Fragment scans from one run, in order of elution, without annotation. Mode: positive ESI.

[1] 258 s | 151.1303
strong (>30%): 134.0967 135.1037 136.1062 151.1314
medium (5-30%): 98.9616 120.0790 130.0643 133.0891 135.1380 136.9347
weak (<5%): 116.0593 121.0871 132.0030 137.1444

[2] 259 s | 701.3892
strong (>30%): 644.0083
medium (5-30%): 182.0795 244.1087 257.0814 304.7655 345.1609 405.8722 448.5406 451.7877 452.3505 460.7489 492.8814 493.8716 514.9409 528.6197 551.4516 580.8849 584.9692 605.2381 614.7957 620.5907 622.0342 627.2769 632.8069 645.0137 646.4116 652.8232 701.3858

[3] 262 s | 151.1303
strong (>30%): 134.0954 135.1025
medium (5-30%): 96.9583 106.0677 107.0744 110.9748 118.0593 120.0774 132.0039 136.1063 151.1309
weak (<5%): 88.9622 121.0214 128.0206 137.1118

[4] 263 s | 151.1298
strong (>30%): 134.0954 135.1033
medium (5-30%): 112.0572 116.9271 119.0717 120.0803 136.1086 151.1314
weak (<5%): 110.0083 110.9769 111.0168 131.9991 145.0537

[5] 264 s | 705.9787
strong (>30%): 644.0089
medium (5-30%): 187.0679 344.9169 344.9982 353.9720 375.9258 410.8914 444.0964 471.3956 486.9083 504.9101 519.0588 533.0078 553.9407 575.8450 582.4257 596.8947 603.0075 610.3015 622.0341 645.0109 645.9956 646.9228 648.2396 661.7677 685.0277 703.9979 705.9824

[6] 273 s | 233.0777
strong (>30%): 233.0760
medium (5-30%): 97.0975 97.9665 98.9734 101.9516 111.0146 112.9649 115.0134 125.9885 131.0057 135.0016 144.9603 145.0202 158.9578 160.9892 165.9946 177.9885 179.0042 189.0411 194.9923 198.1511 200.9426 209.0634 214.9136 217.1543 226.9529 230.9241 230.9967

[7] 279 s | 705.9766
strong (>30%): 644.0083
medium (5-30%): 279.1552 298.9498 342.9867 409.8354 422.9933 441.3120 451.9868 455.9091 469.8372 534.9580 548.7632 555.2955 570.6325 583.8822 585.8508 590.3344 591.7665 595.9860 602.0216 624.0366 628.8434 633.8540 640.9689 645.0133 645.8251 646.0376 705.9744

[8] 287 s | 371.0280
strong (>30%): 146.9029 214.9283 228.9716 229.9272 234.9582 272.1302 280.9736 288.9423 289.9500 293.2103 307.9599 311.0269 321.8775 323.2217 326.9139 327.9872 329.0116 330.9819 336.9539 338.9991 349.0036 351.0090 353.9795 359.0185

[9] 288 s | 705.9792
strong (>30%): 644.0121
medium (5-30%): 184.0749 284.9508 295.9738 312.9992 328.9612 375.8797 400.8999 418.8815 480.9980 506.9157 552.9531 556.7456 564.0008 573.0453 576.0364 577.1403 582.0154 600.0108 609.4859 614.9420 622.0296 629.9917 634.8364 634.9668 645.0204 646.0056 705.9812

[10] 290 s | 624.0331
strong (>30%): 622.0286
medium (5-30%): 393.9698 477.9893 540.0063 558.0159
weak (<5%): 455.9875 475.9934

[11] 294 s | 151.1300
strong (>30%): 134.0959 135.1033 151.1296
medium (5-30%): 120.0787 121.0816 122.0964 136.1067
weak (<5%): 94.0688 106.0644 132.0064 135.0132

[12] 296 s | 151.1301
strong (>30%): 134.0955 135.1040
medium (5-30%): 119.0717 120.0776 132.0035 136.1078 151.1300
weak (<5%): 93.0709 115.0560 123.0637 136.1325

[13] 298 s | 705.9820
strong (>30%): 644.0093
medium (5-30%): 217.9147 250.1847 326.9680 353.9459 363.2925 365.1231 367.3856 368.1718 383.9170 420.9736 430.1082 499.9675 512.4872 533.0126 578.4750 589.4594 601.9940 602.0364 603.0288 620.9380 622.0395 645.0142 645.1627 646.0325 649.9638 668.5741 705.9755

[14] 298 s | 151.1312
strong (>30%): 134.0958 135.1043
medium (5-30%): 49.9324 108.0806 110.0073 120.0807 122.1008 132.0015 133.0057 136.1086 137.1093 151.1310
weak (<5%): 104.0056 106.0636 107.0724 116.9302 119.0696 121.0803 131.9734 133.0869 134.9415 148.1115

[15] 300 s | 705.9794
strong (>30%): 644.0103
medium (5-30%): 228.9356 300.0280 301.9650 370.8576 388.1952 399.8727 402.9027 419.9292 450.4017 469.7684 469.8763 472.7755 492.6875 516.9575 560.5561 564.5684 597.0176 602.0408 602.4413 613.8126 622.0349 622.1738 643.1830 644.1929 645.0082 664.0024 705.9864

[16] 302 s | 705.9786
strong (>30%): 644.0089
medium (5-30%): 334.8969 337.9632 351.9010 372.8110 387.8384 458.9356 489.6706 492.9305 516.8535 520.5703 540.0291 543.3084 550.9288 581.8068 605.9489 606.8997 612.8910 622.0244 623.0429 623.1174 624.3153 625.7184 643.4253 645.0054 650.9083 660.8420 705.9883

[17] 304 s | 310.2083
strong (>30%): 250.1759
medium (5-30%): 97.9919 151.9654 157.0617 162.9676 164.9323 166.9448 179.0949 182.0823 189.9618 190.9258 241.9774 242.9164 244.9586 251.1826 253.8593 272.8797 277.0577 278.9492 279.9339 280.9471 286.9230 291.1965 302.1656 310.2057
weak (<5%): 253.1020 265.1437

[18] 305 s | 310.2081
strong (>30%): 250.1783
medium (5-30%): 107.9660 156.0084 162.0998 164.8761 173.0084 174.9852 180.9883 188.9237 214.8672 222.0117 231.1028 232.1205 239.1007 251.1804 252.0266 252.1827 253.1020 256.0010 256.8870 266.9486 278.3312 285.0719 289.1117 294.1109 298.9052 308.1383 310.2119

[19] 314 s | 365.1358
strong (>30%): 365.1349
medium (5-30%): 136.0629 176.1798 188.9154 192.9441 208.9168 232.9855 233.1708 243.0932 243.9410 249.0686 278.9225 300.0969 301.8958 305.1272 307.9671 309.2152 310.9956 321.0145 322.9322 323.7696 326.0547 331.0220 341.2402 342.9261 358.1784 362.2616 363.1409

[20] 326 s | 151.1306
strong (>30%): 135.1037
medium (5-30%): 120.0811 134.0952 136.1074 151.1305
weak (<5%): 113.0263 117.0606 132.0069

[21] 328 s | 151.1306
strong (>30%): 135.1032
medium (5-30%): 120.0794 134.0950 136.1087 151.1286
weak (<5%): 110.9754 111.0461

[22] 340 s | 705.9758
strong (>30%): 644.0110
medium (5-30%): 184.0777 328.0414 355.2501 367.9809 368.8328 400.9478 415.9702 429.8978 436.3549 437.8862 511.8747 522.4380 524.6967 534.9442 561.4185 563.5425 574.5328 588.5225 591.9021 601.9673 605.2874 606.5366 619.9120 645.0130 646.0346 662.4184 704.2729

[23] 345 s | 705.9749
strong (>30%): 644.0085
medium (5-30%): 184.0711 199.9593 304.0018 309.1381 309.2956 335.7714 345.9786 373.9876 390.8817 415.8849 443.8660 448.9750 450.8240 514.0157 546.4532 560.5228 568.8795 585.9423 602.0161 611.3101 620.4720 621.5383 634.8364 645.0202 646.0253 657.9797 666.1628

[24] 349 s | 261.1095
strong (>30%): 261.1078
medium (5-30%): 101.9482 115.0303 132.9675 158.9252 160.8958 174.1305 174.9745 177.9487 178.9563 179.9668 180.9506 185.9644 192.0383 202.9591 208.9799 210.9005 216.1958 219.0030 220.9334 228.0330 236.9542 238.9928 242.0113 251.9127 254.9511 255.9435

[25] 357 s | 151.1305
strong (>30%): 134.0963 135.1040
medium (5-30%): 120.0803 136.1069 151.1308
weak (<5%): 87.9160 116.9336

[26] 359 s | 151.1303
strong (>30%): 134.0958 135.1038
medium (5-30%): 106.0641 120.0802 132.0015 136.1067 151.1305

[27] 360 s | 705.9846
strong (>30%): 644.0079 645.0090
medium (5-30%): 162.0895 256.9219 278.9622 288.0735 306.9583 322.9319 332.9691 342.9165 357.4290 359.8939 365.1421 398.0120 403.8460 438.9153 449.8355 467.0114 482.4524 499.3045 519.9999 538.9930 581.3840 582.0128 601.8499 622.0244 635.1522 646.0192

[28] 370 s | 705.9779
strong (>30%): 644.0051
medium (5-30%): 267.2056 304.8562 325.9254 362.0420 373.1531 379.1474 384.9865 419.1139 428.0019 462.3913 497.8207 521.4470 561.7960 582.0110 599.7528 599.9526 602.0408 611.5417 619.4169 622.0101 633.7191 645.0131 646.0194 651.5634 660.1259 671.0417 705.9796

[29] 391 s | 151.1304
strong (>30%): 134.0963 135.1039
medium (5-30%): 106.0636 120.0811 136.1043 149.1160 151.1298
weak (<5%): 135.0479

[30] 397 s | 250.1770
strong (>30%): 250.1780
medium (5-30%): 112.0151 119.0457 135.8981 146.9957 149.9678 151.9754 160.9868 162.9726 163.0564 163.9216 164.9041 166.9405 167.9156 177.0208 181.9587 184.9481 190.9890 191.1403 192.9828 201.0217 202.9680 207.0196 208.9455 225.1630 248.1742 248.2337
weak (<5%): 177.8930

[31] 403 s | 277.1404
strong (>30%): 277.1394
medium (5-30%): 110.0104 131.0012 148.9945 156.9918 158.9253 159.0811 173.0555 179.9642 183.9130 184.0344 188.9920 192.9330 194.9326 194.9563 195.1008 201.0520 205.9815 210.9005 217.1222 219.0561 219.1120 224.9421 230.0065 230.9514 233.1586 256.0041 258.9164

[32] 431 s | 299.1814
strong (>30%): 257.2474 299.1816
medium (5-30%): 120.9555 135.0757 142.0778 155.0106 156.9992 183.0772 184.9508 186.0921 186.9972 188.9865 193.8851 198.0137 208.9167 208.9455 237.0340 239.2329 243.2017 253.2032 257.1102 257.8863 258.9997 259.1470 266.1621 275.1230 275.2551 289.1284

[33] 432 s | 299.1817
strong (>30%): 299.1830
medium (5-30%): 107.0827 110.1065 150.1384 165.0907 172.9455 187.1115 200.8975 202.0501 204.9345 221.1613 223.1131 236.9298 241.1638 257.2498 258.2571 274.1270 281.0737 290.1107 297.2386
weak (<5%): 112.9205 140.9131 183.1176 208.9225 221.2234 234.9306 239.2360 262.1641

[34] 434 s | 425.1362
strong (>30%): 425.1359
medium (5-30%): 159.1060 211.2041 219.9465 256.9698 258.1260 274.9778 295.1952 303.1280 306.9445 310.2273 313.1929 315.8931 323.8877 326.0259 331.2682 338.0325 341.0213 353.9459 364.8989 365.1080 368.1985 380.9125 382.9973 386.9412 403.9301 404.9167 415.0412

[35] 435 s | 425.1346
strong (>30%): 425.1371
medium (5-30%): 162.9422 179.9616 195.9859 218.9236 219.9850 225.9103 238.9192 250.9346 288.9154 295.1936 295.9945 303.3777 307.0388 308.1278 313.2001 319.9635 330.9062 357.3803 367.2408 367.8246 375.8606 377.2471 381.8882 390.9803 391.0590 392.8872 403.9583

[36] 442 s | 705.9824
strong (>30%): 644.0071
medium (5-30%): 135.0132 304.8665 315.0165 365.1384 366.8784 411.1580 436.9205 438.9947 448.9118 466.4613 485.0264 490.5691 497.9848 525.8917 529.8790 555.9805 557.8121 559.4537 560.6736 563.5394 586.7905 607.3848 617.8963 638.9147 645.0178 646.0275 665.8547

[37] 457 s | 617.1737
strong (>30%): 120.0097 160.9666 229.9606 269.9878 273.1790 274.9252 322.8750 327.2274 350.2379 374.0147 388.8110 393.9649 398.8267 403.0349 413.9838 440.4639 475.9962 477.9891 491.9015 501.9277 514.8465 527.0153 534.8846 540.0080 552.7943 557.1921 558.0178 591.3215

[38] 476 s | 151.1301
strong (>30%): 135.1041
medium (5-30%): 120.0802 134.0959 136.1069 151.1308

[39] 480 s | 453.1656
strong (>30%): 453.1661
medium (5-30%): 198.8409 208.9686 216.9112 242.9195 247.1220 249.9992 254.1924 255.0530 260.1638 265.9805 289.9177 301.1114 311.2274 312.8586 316.1480 323.2256 330.9460 335.8700 351.9608 356.9366 366.4023 369.1885 388.8974 398.8824 426.0690 451.2173 451.3357

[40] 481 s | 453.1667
strong (>30%): 453.1670
medium (5-30%): 168.9307 214.9255 217.2601 230.9546 242.9381 249.8513 250.9504 277.8732 349.2143 354.3394 359.2549 369.4294 389.0194 395.2220 398.3578 419.2647 421.4741 431.1740 437.1870
weak (<5%): 292.9754 331.2176 354.9315 388.9091 401.1512 410.8273 434.2084 435.8647

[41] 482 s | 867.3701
strong (>30%): 453.1665
medium (5-30%): 454.1700 455.1671

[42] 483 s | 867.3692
strong (>30%): 453.1676
medium (5-30%): 437.1826 452.0334 454.1696 455.1667 456.1737 472.3557 509.1543 519.0274
weak (<5%): 429.2214 438.2029 440.2132 452.8420 462.8364 478.9706 485.8509 509.9495 549.2437 585.0178 587.7021 614.8435 699.5750 755.4675 788.3432 792.8423 801.7831 824.4258 825.8321

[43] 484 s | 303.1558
strong (>30%): 303.1545
medium (5-30%): 116.0519 117.0652 123.1123 155.0825 157.0991 157.9733 160.9691 185.0889 187.1089 190.8708 205.0514 212.2351 214.8438 218.1028 229.1645 238.9406 244.0623 246.9780 250.9787 252.9405 260.1765 275.0472 284.2156 285.2668 287.2399 287.2635 301.1389

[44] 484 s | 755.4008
strong (>30%): 437.1934
medium (5-30%): 176.9864 250.9377 339.2009 341.2162 343.0457 349.9920 365.0054 365.1347 374.9967 435.7358 438.1931 439.2074 440.2064 441.2929 465.9457 494.9738 508.5078 510.8712 527.0426 552.9391 596.7978 625.5490 632.7874 643.9755 651.9189 673.7508 717.4269

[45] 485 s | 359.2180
strong (>30%): 359.2162
medium (5-30%): 101.9537 116.9810 136.9301 137.0932 170.9231 175.0378 189.1644 191.0633 193.0049 199.0682 221.9256 222.9259 227.8468 230.9455 253.9005 266.9193 270.0989 294.9237 297.8841 298.1143 320.9930 325.9720 333.3979 344.9060 347.0494 353.9423 357.2055

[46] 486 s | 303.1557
strong (>30%): 303.1555
medium (5-30%): 131.0807 133.0984 171.9655 179.0310 187.1089 190.8901 195.0814 213.1668 214.9430 216.1146 221.9612 229.1859 241.1638 255.0879 257.2124 260.1669 263.9040 266.9258 267.2022 271.8713 275.9027 277.9727 283.1128 286.1885 287.2433 301.1493 301.1854

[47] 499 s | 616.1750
strong (>30%): 557.1594 558.1642 616.1744
medium (5-30%): 479.2188 498.1514 512.0368 555.1743 559.1648 614.1797
weak (<5%): 333.0527 341.2051 349.9510 356.9853 438.8029 451.9656 467.0847 476.0090 480.4090 499.1615 502.7482 510.9026 512.1539 531.8600 543.1532 557.4456 561.3949 562.0552 570.1952

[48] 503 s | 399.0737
strong (>30%): 179.0016 399.0739
medium (5-30%): 115.9586 149.0586 150.0605 160.9913 161.9935 197.0120 202.0220 214.9198 222.8993 249.0373 267.0398 316.1163 334.0889 337.1026 337.9853 338.1243 339.9786 341.2311 357.0006 357.9881 367.9912 376.0885 376.9922 378.0168 379.0078 389.0840

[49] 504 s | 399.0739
strong (>30%): 215.0218 399.0743
medium (5-30%): 105.0297 130.9580 133.9723 149.0567 150.0612 160.9901 179.0033 180.0065 187.0136 197.0125 198.0110 202.9621 214.9341 233.1100 239.9385 264.2630 274.8493 285.0725 338.1132 339.2009 345.9862 349.9921 357.9915 358.8039 371.0761 396.9644

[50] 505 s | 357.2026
strong (>30%): 357.2024
medium (5-30%): 105.0311 106.0370 131.0035 149.0575 186.8585 190.1649 194.9508 203.1408 211.1408 218.9413 220.9986 237.9879 246.9780 251.2090 254.0020 269.9289 288.1953 290.0803 296.9197 299.1667 309.0263 315.1941 336.7021 344.8543 346.0787 347.2052 355.2352

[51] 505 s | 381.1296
strong (>30%): 381.1305
medium (5-30%): 149.0610 161.0499 247.9266 261.9452 262.9446 313.2092 313.9543 320.0097 328.9504 338.1132 339.2098 341.0103 341.1647 341.2015 341.2383 343.0900 360.2516
weak (<5%): 229.9244 295.1938 304.1234 316.0878 332.2199 335.9392 342.1948 343.2301 351.1560 379.2210

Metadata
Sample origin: Veillonella sp. 6127
Acquired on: maXis
Material: biofilm extract
Dataset: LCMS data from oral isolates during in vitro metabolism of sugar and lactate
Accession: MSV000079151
